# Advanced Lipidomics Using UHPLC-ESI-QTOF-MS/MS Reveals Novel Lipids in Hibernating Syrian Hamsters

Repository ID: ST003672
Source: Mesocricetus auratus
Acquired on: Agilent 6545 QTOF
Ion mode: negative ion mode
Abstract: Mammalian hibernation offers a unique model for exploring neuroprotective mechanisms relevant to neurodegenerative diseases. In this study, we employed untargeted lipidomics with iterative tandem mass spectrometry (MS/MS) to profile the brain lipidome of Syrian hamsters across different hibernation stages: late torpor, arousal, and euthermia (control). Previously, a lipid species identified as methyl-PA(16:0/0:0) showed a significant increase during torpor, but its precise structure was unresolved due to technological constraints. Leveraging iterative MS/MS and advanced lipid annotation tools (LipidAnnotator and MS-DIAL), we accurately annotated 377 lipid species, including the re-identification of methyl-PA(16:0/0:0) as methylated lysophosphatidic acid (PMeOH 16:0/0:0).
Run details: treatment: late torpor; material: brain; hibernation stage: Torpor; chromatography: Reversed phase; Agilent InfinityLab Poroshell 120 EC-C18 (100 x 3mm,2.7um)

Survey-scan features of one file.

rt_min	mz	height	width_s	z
2.55	543.353	1.6e3	5	1
2.56	668.377	3.1e3	4	1
2.56	652.382	2.5e3	6	1
2.56	946.492	1.4e3	31	-
2.56	523.327	1.1e3	7	1
2.57	680.342	2.2e3	6	1
2.57	467.239	1.6e3	4	-
2.57	412.342	1.3e3	4	1
2.58	385.236	6.0e3	4	1
2.58	401.216	2.0e3	4	1
2.58	650.366	1.8e3	13	-
2.58	259.243	1.5e3	3	-
2.58	369.242	1.2e3	5	-
2.58	491.238	2.5e3	4	1
2.58	469.316	1.8e3	4	-
2.58	662.363	1.7e3	5	-
2.58	604.361	1.4e3	6	1
2.58	375.285	1.3e3	4	1
2.58	592.317	1.2e3	4	-
2.58	606.345	1.1e3	9	-
2.58	549.341	1.0e3	5	-
2.59	339.253	7.3e3	4	1
2.59	425.326	4.3e3	4	1
2.59	718.352	3.3e3	4	1
2.59	518.289	2.4e3	5	1
2.59	800.355	1.6e3	4	-
2.59	682.358	1.6e3	6	1
2.59	536.299	1.4e3	4	1
2.59	674.307	9.6e2	4	-
2.60	319.229	3.9e3	5	1
2.60	568.325	3.1e3	4	1
2.60	944.478	1.3e3	23	-
2.61	622.371	4.4e3	4	1
2.61	704.376	1.2e3	6	-
2.61	727.367	1.2e3	3	-
2.61	658.332	1.1e3	5	1
2.61	874.471	1.1e3	36	-
2.62	730.510	1.2e3	4	1
2.62	481.314	1.0e3	10	-
2.63	624.352	1.1e3	6	1
2.63	489.304	2.0e3	4	-
2.63	499.342	1.7e3	6	1
2.63	557.300	1.6e3	3	-
2.63	490.298	1.1e3	5	-
2.63	429.299	1.0e3	6	-
2.63	506.296	1.0e3	4	-
2.64	582.342	2.1e3	5	1
2.64	323.258	2.1e3	4	1
2.65	327.290	1.3e3	4	-
2.65	395.240	1.0e3	3	-
2.66	321.244	4.1e3	4	1
2.66	550.314	1.4e3	5	1
2.66	532.306	1.2e3	8	-
2.66	349.237	1.2e3	4	-
2.66	722.390	1.1e3	7	1
2.67	636.387	7.4e3	4	1
2.67	347.242	1.5e3	3	-
2.67	407.316	1.3e3	4	-
2.68	586.291	1.6e3	4	1
2.68	718.390	1.5e3	4	1
2.68	835.424	1.4e3	4	1
2.68	698.286	1.1e3	4	-
2.68	664.281	1.1e3	5	-
2.68	534.280	5.2e3	3	1
2.68	642.299	4.3e3	4	1
2.68	419.316	2.3e3	3	1
2.68	616.283	2.3e3	4	1
2.68	455.300	2.2e3	4	1
2.68	504.309	2.1e3	3	1
2.68	345.262	1.9e3	4	1
2.68	724.302	1.7e3	4	1
2.68	648.386	1.4e3	5	1
2.68	413.292	1.3e3	5	-
2.68	500.275	1.3e3	5	-
2.68	576.270	1.1e3	4	-
2.68	931.578	9.8e2	2	-
2.69	664.346	1.2e3	11	-
2.69	928.483	1.1e3	27	-
2.69	678.396	1.0e3	12	-
2.69	678.362	9.8e2	5	-
2.70	449.325	3.5e3	4	1
2.70	431.303	1.4e3	6	-
2.71	746.387	1.4e3	6	1
2.71	430.297	1.1e3	5	-
2.72	858.476	1.4e3	51	-
2.73	354.301	3.1e3	4	1
2.73	467.335	9.6e2	3	-
2.74	390.268	7.0e3	4	1
2.74	528.309	2.9e3	3	1
2.74	269.248	1.9e3	22	-
2.74	327.253	1.2e3	7	-
2.74	345.269	1.0e3	3	-
2.75	517.253	1.1e3	3	-
2.76	662.365	5.0e3	4	1
2.76	369.301	4.4e3	6	-
2.76	676.382	1.2e3	7	1
2.77	511.351	4.5e3	117	1
2.77	744.368	2.3e3	4	1
2.77	606.354	1.4e3	4	-
2.77	337.274	1.1e3	5	-
2.77	632.356	1.0e3	8	1
2.77	666.397	1.0e3	5	-
2.78	406.295	6.6e3	3	1
2.78	729.383	4.6e3	4	1
2.78	407.257	2.6e3	4	1
2.78	602.307	4.8e3	4	1
2.78	616.323	4.6e3	4	1
2.78	491.337	2.1e3	5	1
2.78	532.310	1.5e3	4	-
2.78	698.326	1.3e3	3	1
2.78	684.310	1.2e3	4	1
2.78	431.311	1.2e3	3	-
2.78	346.274	1.1e3	3	-
2.79	305.248	4.3e3	4	1
2.79	382.296	2.8e3	4	-
2.79	515.321	2.3e3	5	-
2.79	416.300	1.9e3	4	-
2.79	415.306	1.4e3	5	-
2.79	576.330	9.7e2	8	-
2.81	697.357	2.8e3	6	1
2.81	349.235	2.1e3	5	1
2.81	608.354	1.6e3	10	1
2.81	664.417	1.3e3	3	-
2.81	433.292	1.1e3	4	-
2.82	640.346	7.9e3	5	1
2.82	630.302	2.5e3	5	1
2.82	696.375	1.1e3	7	-
2.83	608.320	4.5e3	5	1
2.83	325.274	2.9e3	11	-
2.83	704.412	1.3e3	4	1
2.83	381.263	1.3e3	3	-
2.83	728.378	9.9e2	5	-
2.83	323.259	4.2e3	6	1
2.83	413.292	1.3e3	5	1
2.84	401.301	3.1e3	5	1
2.84	654.364	1.2e3	5	1
2.84	622.336	9.8e2	7	-
2.84	643.303	9.7e2	5	-
2.85	506.288	2.5e3	4	1
2.85	586.290	1.0e3	4	-
2.85	817.414	9.8e2	4	1
2.86	560.296	5.4e3	5	1
2.86	564.330	1.2e3	4	1
2.87	642.299	2.9e3	4	-
2.87	724.303	1.3e3	5	1
2.87	560.333	1.2e3	5	1
2.88	423.311	3.0e3	19	1
2.88	786.418	9.9e2	7	-
2.88	546.280	3.1e3	5	1
2.88	620.356	1.4e3	9	1
2.88	628.283	1.3e3	6	-
2.89	528.309	2.1e3	4	1
2.89	417.320	1.3e3	8	-
2.89	578.345	1.0e3	7	1
2.90	655.421	1.3e3	3	1
2.90	502.293	1.1e3	4	-
2.91	433.272	3.3e3	3	1
2.91	389.300	2.9e3	4	1
2.91	552.332	1.2e3	5	1
2.92	341.305	7.2e3	3	1
2.92	692.412	1.2e3	5	1
2.92	606.342	1.1e3	12	-
2.93	602.345	2.3e3	4	1
2.93	433.329	2.0e3	4	-
2.93	354.265	1.1e3	4	-
2.93	534.319	5.8e3	4	1
2.93	396.313	9.6e2	3	-
2.94	387.275	2.3e3	4	1
2.94	340.286	1.9e3	4	-
2.94	431.309	1.4e3	12	-
2.94	428.315	1.2e3	4	-
2.95	461.290	4.4e3	4	1
2.95	638.367	1.6e3	5	1
2.95	110.007	1.3e3	50	-
2.96	415.320	3.4e3	7	1
2.96	525.348	2.4e3	5	1
2.97	576.366	6.6e3	4	1
2.97	622.371	2.9e3	4	1
2.97	417.327	1.6e3	5	-
2.97	277.216	1.4e3	3	-
2.97	395.314	1.2e3	14	-
2.98	548.335	5.1e3	4	1
2.98	433.320	3.2e3	4	1
2.98	375.275	1.8e3	5	1
2.98	545.369	1.5e3	3	-
2.98	135.030	1.4e3	6	-
2.98	401.295	1.1e3	5	-
2.98	151.995	2.8e3	100	-
2.98	347.011	1.1e3	9	-
2.98	468.281	1.1e3	10	-
2.99	718.429	2.0e3	3	1
3.00	408.312	2.4e3	6	-
3.00	508.304	2.0e3	3	1
3.01	725.387	1.5e3	4	1
3.02	652.347	1.1e3	6	-
3.03	417.287	1.1e3	5	-
3.03	692.449	1.1e3	4	1
3.03	636.351	3.7e3	4	1
3.03	407.316	2.7e3	4	-
3.03	389.303	1.7e3	3	-
3.03	522.319	1.7e3	3	1
3.03	313.274	1.5e3	5	-
3.03	930.498	1.4e3	58	-
3.03	504.309	1.3e3	6	1
3.03	912.489	9.9e2	42	-
3.04	437.289	8.0e3	4	1
3.04	151.026	1.1e3	4	-
3.05	633.509	2.2e3	3	1
3.05	417.332	1.7e3	2	-
3.06	518.288	1.5e3	4	-
3.06	662.528	1.0e3	5	-
3.07	353.215	7.8e3	5	1
3.07	1176.234	5.1e3	4	1
3.07	533.454	4.0e3	3	1
3.07	564.330	3.9e3	4	1
3.07	501.242	3.9e3	5	1
3.07	615.457	2.9e3	3	1
3.07	675.541	2.6e3	5	1
3.07	253.628	2.1e3	2	-
3.07	321.241	1.9e3	5	-
3.07	351.220	1.8e3	5	1
3.07	697.461	1.8e3	3	1
3.07	696.350	1.5e3	4	1
3.07	586.312	1.4e3	4	-
3.07	368.281	1.3e3	8	-
3.07	393.267	1.3e3	6	-
3.07	594.484	1.3e3	5	1
3.07	779.464	1.2e3	3	1
3.07	934.494	1.1e3	26	-
3.07	571.347	1.0e3	4	-
3.08	674.367	6.7e3	5	1
3.08	578.346	4.9e3	4	1
3.08	433.331	3.4e3	5	1
3.08	663.522	3.3e3	5	1
3.08	481.400	2.9e3	5	1
3.08	583.245	2.2e3	5	1
3.08	485.347	1.5e3	8	-
3.08	459.231	1.4e3	4	-
3.08	834.478	1.4e3	38	-
3.08	919.502	1.3e3	21	-
3.08	377.228	1.3e3	4	-
3.08	541.234	1.3e3	4	-
3.08	916.484	9.9e2	27	-
3.08	661.526	2.2e3	5	-
3.08	525.343	2.1e3	4	1
3.08	401.305	1.6e3	4	-
3.08	363.230	1.5e3	5	-
3.08	447.311	1.4e3	8	-
3.09	616.362	1.6e3	5	1
3.09	600.327	1.1e3	5	1
3.09	592.362	1.0e3	5	-
3.10	576.365	2.5e3	4	1
3.10	571.494	2.3e3	3	1
3.10	562.350	1.7e3	4	1
3.10	439.304	1.2e3	7	-
3.10	752.433	9.9e2	5	-
3.11	375.275	5.2e3	4	1
3.12	545.369	2.2e3	4	1
3.13	918.498	2.3e3	25	-
3.13	413.294	1.1e3	4	-
3.13	981.518	2.4e3	30	-
3.14	355.264	2.3e3	4	-
3.15	295.263	1.5e3	7	-
3.15	668.378	1.0e3	8	1
3.16	763.403	5.0e3	3	1
3.16	554.514	2.7e3	3	1
3.16	468.281	1.5e3	10	-
3.16	982.522	1.3e3	29	-
3.17	293.248	2.0e3	5	1
3.18	371.280	6.0e3	5	1
3.18	298.274	4.6e3	3	1
3.18	650.367	4.6e3	3	1
3.18	382.296	2.9e3	5	-
3.18	111.004	2.2e3	88	-
3.18	537.341	1.1e3	8	-
3.19	638.368	1.5e3	5	-
3.19	441.322	1.4e3	5	-
3.20	451.282	6.0e3	3	1
3.20	902.504	2.2e3	36	-
3.20	385.306	1.2e3	7	-
3.20	531.353	1.0e3	3	-
3.21	462.299	8.1e3	4	1
3.21	544.302	1.1e3	4	-
3.21	499.327	1.0e3	3	-
3.22	525.343	5.4e3	4	1
3.22	580.530	2.4e3	3	1
3.22	900.489	1.9e3	23	-
3.22	571.351	1.7e3	4	1
3.22	573.362	1.4e3	6	1
3.22	588.339	1.3e3	4	-
3.22	453.320	1.2e3	7	-
3.23	545.369	5.4e3	4	1
3.23	559.348	1.8e3	4	-
3.23	688.383	1.0e3	9	1
3.23	551.358	2.1e3	4	1
3.23	543.353	2.0e3	5	1
3.23	678.398	1.3e3	7	-
3.24	604.361	2.7e3	4	-
3.24	499.363	1.8e3	5	1
3.24	903.505	1.4e3	34	-
3.24	393.252	1.2e3	7	-
3.25	501.343	2.0e3	5	1
3.25	586.352	1.3e3	4	-
3.25	914.502	1.3e3	42	-
3.25	691.262	1.0e3	7	-
3.26	281.941	3.0e3	4	-
3.26	609.260	2.7e3	6	1
3.26	582.376	2.4e3	4	1
3.26	485.247	1.4e3	5	-
3.26	419.284	1.3e3	8	1
3.26	620.500	1.3e3	6	1
3.26	321.240	1.2e3	5	-
3.26	411.315	1.1e3	3	-
3.27	585.486	7.7e3	4	1
3.27	1202.249	4.9e3	4	1
3.27	527.257	4.9e3	6	1
3.27	667.489	4.6e3	3	1
3.27	507.416	3.4e3	6	1
3.27	389.245	3.2e3	5	1
3.27	749.492	3.1e3	4	1
3.27	347.257	2.7e3	6	1
3.27	576.330	2.0e3	4	1
3.27	403.245	1.9e3	5	-
3.27	913.496	1.1e3	4	-
3.27	471.249	1.1e3	4	-
3.28	689.538	4.3e3	7	1
3.28	701.557	3.5e3	6	1
3.28	687.542	2.7e3	7	1
3.28	377.236	2.5e3	5	1
3.28	366.226	2.1e3	5	-
3.28	831.496	1.6e3	4	1
3.28	608.360	1.5e3	7	1
3.28	365.263	1.5e3	8	-
3.28	594.341	1.4e3	4	-
3.28	567.250	1.2e3	5	-
3.28	471.333	7.7e3	4	1
3.28	606.376	2.3e3	4	1
3.28	517.336	1.6e3	5	1
3.29	676.383	1.2e3	9	1
3.29	904.514	1.1e3	50	-
3.30	475.341	1.6e3	4	1
3.31	527.358	2.6e3	5	1
3.31	413.268	1.4e3	3	-
3.31	702.398	1.2e3	5	1
3.31	455.335	1.0e3	7	-
3.34	491.334	2.3e3	5	1
3.34	716.413	2.1e3	5	1
3.35	480.311	6.5e3	4	-
3.35	580.530	1.4e3	4	1
3.36	324.290	6.7e3	4	1
3.36	457.316	6.4e3	4	1
3.36	818.482	1.6e3	25	-
3.36	585.364	1.6e3	6	-
3.36	715.973	1.4e3	15	-
3.36	503.319	1.1e3	4	-
3.36	686.403	1.1e3	5	1
3.37	698.421	1.6e3	5	1
3.37	963.507	1.5e3	15	1
3.38	524.431	1.1e3	4	-
3.38	367.285	1.1e3	4	-
3.38	622.372	1.0e3	8	1
3.38	611.525	7.8e3	4	1
3.38	965.522	1.6e3	22	1
3.38	608.392	1.3e3	4	-
3.39	585.509	6.1e3	4	1
3.39	375.272	4.0e3	4	1
3.39	395.279	2.9e3	4	-
3.39	397.274	2.6e3	4	-
3.39	441.278	1.5e3	3	-
3.39	525.379	1.3e3	5	-
3.39	396.279	1.3e3	5	-
3.39	374.276	1.1e3	4	-
3.40	613.540	5.2e3	4	1
3.40	680.413	2.1e3	5	1
3.40	712.439	1.3e3	5	-
3.40	600.367	1.3e3	3	-
3.40	590.347	1.1e3	5	-
3.41	401.301	3.4e3	5	1
3.41	599.525	2.6e3	3	1
3.41	423.271	1.6e3	4	-
3.42	564.330	2.9e3	4	1
3.42	434.327	1.6e3	4	-
3.42	646.333	1.4e3	4	1
3.42	882.478	9.7e2	28	-
3.43	596.356	7.8e3	4	1
3.43	546.320	5.9e3	4	1
3.43	947.512	1.4e3	26	1
3.43	714.398	1.9e3	4	1
3.43	566.344	1.5e3	4	1
3.43	552.330	1.2e3	4	-
3.43	444.368	1.0e3	2	-
3.44	664.380	4.0e3	4	1
3.44	666.397	2.4e3	5	1
3.44	746.383	1.9e3	4	1
3.44	652.382	1.7e3	5	1
3.44	860.494	1.6e3	58	1
3.44	800.471	1.1e3	19	1
3.44	828.386	9.6e2	4	-
3.45	413.291	4.0e3	14	1
3.45	886.508	2.6e3	44	1
